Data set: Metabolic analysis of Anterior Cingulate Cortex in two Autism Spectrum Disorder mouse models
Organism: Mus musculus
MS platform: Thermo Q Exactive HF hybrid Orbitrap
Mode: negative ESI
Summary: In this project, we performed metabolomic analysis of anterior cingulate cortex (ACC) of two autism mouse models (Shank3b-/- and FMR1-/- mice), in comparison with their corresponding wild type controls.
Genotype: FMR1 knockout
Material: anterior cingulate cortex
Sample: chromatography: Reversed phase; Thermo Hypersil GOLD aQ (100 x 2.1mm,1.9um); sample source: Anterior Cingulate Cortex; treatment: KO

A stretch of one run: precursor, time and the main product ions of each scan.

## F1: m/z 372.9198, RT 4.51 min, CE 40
286.1198 <15>
236.9737 <16>
219.9794 <15>
115.9213 <20>
63.0386 <14>
59.0141 <100>

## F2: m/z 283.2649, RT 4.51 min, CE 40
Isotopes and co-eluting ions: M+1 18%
283.3388 <1>
283.3217 <1>
283.2649 <100>
283.1705 <1>

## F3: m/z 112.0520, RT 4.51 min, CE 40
112.0519 <100>
97.9317 <4>

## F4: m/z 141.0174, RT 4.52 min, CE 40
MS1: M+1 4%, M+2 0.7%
115.1293 <10>
96.9003 <9>
59.0141 <100>

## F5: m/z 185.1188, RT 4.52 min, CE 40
185.1191 <100>
77.9344 <23>

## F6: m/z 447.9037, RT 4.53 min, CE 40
302.2918 <100>
152.4926 <59>
145.7536 <62>
84.5888 <64>
64.4833 <55>
61.3285 <65>

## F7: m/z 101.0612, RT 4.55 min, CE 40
101.0611 <100>
101.0249 <5>
100.9339 <12>
100.9263 <50>
99.9262 <56>

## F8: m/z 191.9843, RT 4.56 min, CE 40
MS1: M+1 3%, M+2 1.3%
187.9442 <2>
185.9141 <2>
129.8931 <2>
107.9266 <7>
100.9261 <2>
91.9320 <3>
59.0140 <100>

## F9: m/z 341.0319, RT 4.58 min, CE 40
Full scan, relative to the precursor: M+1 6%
315.0984 <34>
299.0222 <100>
281.0135 <57>
161.9252 <59>
155.0522 <36>
129.9028 <49>
128.8868 <41>
100.9319 <48>

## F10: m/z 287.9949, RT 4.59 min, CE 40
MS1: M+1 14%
241.2426 <8>
69.9148 <7>
59.9080 <8>
59.0141 <100>

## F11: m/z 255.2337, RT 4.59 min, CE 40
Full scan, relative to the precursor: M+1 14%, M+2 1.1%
255.2337 <100>
63.8079 <1>

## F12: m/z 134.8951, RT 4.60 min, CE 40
134.8951 <100>
99.9261 <7>

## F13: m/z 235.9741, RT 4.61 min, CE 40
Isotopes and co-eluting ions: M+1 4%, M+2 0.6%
235.9740 <5>
208.9508 <3>
191.9846 <8>
60.0174 <2>
59.0140 <100>

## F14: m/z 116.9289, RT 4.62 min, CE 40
116.9289 <100>
100.9262 <1>
99.9261 <34>

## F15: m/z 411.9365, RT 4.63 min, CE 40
235.9742 <54>
234.9777 <12>
202.6088 <11>
107.6684 <11>
59.0140 <100>
56.6078 <10>

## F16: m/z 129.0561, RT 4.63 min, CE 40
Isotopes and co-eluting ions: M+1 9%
53.6088 <100>

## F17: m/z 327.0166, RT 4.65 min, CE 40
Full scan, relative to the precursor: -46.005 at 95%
302.3082 <100>
163.0154 <62>
160.9574 <66>
115.9475 <65>
88.0510 <65>
59.8890 <66>

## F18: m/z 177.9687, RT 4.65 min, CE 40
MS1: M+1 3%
177.9684 <2>
151.9529 <2>
108.9243 <1>
107.9258 <1>
91.9316 <3>
91.9213 <1>
90.9238 <3>
59.0140 <100>

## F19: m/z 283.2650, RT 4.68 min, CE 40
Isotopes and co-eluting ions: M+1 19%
283.2650 <100>
70.8154 <1>

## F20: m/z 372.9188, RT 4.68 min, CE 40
223.1082 <19>
202.9677 <24>
174.9337 <28>
140.8954 <22>
115.9211 <31>
59.0139 <100>

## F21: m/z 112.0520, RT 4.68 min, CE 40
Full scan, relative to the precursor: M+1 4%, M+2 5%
112.0520 <100>
77.5626 <3>
67.5954 <3>

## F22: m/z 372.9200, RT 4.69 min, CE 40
334.2693 <19>
290.7124 <17>
152.1332 <22>
78.1068 <15>
63.0331 <19>
59.0141 <100>

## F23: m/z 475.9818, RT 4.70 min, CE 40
287.2528 <100>
178.8903 <75>
122.0703 <82>
101.1362 <84>

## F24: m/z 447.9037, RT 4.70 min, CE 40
327.5871 <97>
244.5694 <94>
200.1632 <85>
129.7552 <81>
96.9705 <100>
78.3075 <91>
74.3952 <80>
61.0250 <93>

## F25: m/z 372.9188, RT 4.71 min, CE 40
247.1964 <20>
236.9724 <26>
176.1354 <20>
174.9345 <29>
167.8796 <22>
82.0284 <20>
59.0140 <100>

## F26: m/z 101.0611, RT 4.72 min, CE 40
101.0612 <100>
100.9341 <27>
100.9264 <62>
99.9261 <96>

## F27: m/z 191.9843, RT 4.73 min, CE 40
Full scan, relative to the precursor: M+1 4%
174.9011 <3>
150.9357 <2>
107.9266 <8>
106.9180 <2>
90.9240 <3>
59.0140 <100>

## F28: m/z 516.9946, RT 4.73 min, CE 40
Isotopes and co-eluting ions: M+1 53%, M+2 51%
367.9435 <89>
334.1275 <90>
179.4447 <92>
160.4322 <80>
146.2132 <100>
119.9128 <100>
107.3783 <86>
100.7353 <76>
98.4906 <93>
62.4328 <84>
61.5551 <81>

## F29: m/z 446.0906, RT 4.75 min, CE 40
404.0779 <100>
206.8762 <73>
179.1498 <68>
140.1223 <69>
135.9408 <83>

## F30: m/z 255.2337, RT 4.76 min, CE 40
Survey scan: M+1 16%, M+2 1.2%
255.2337 <100>
63.8079 <1>
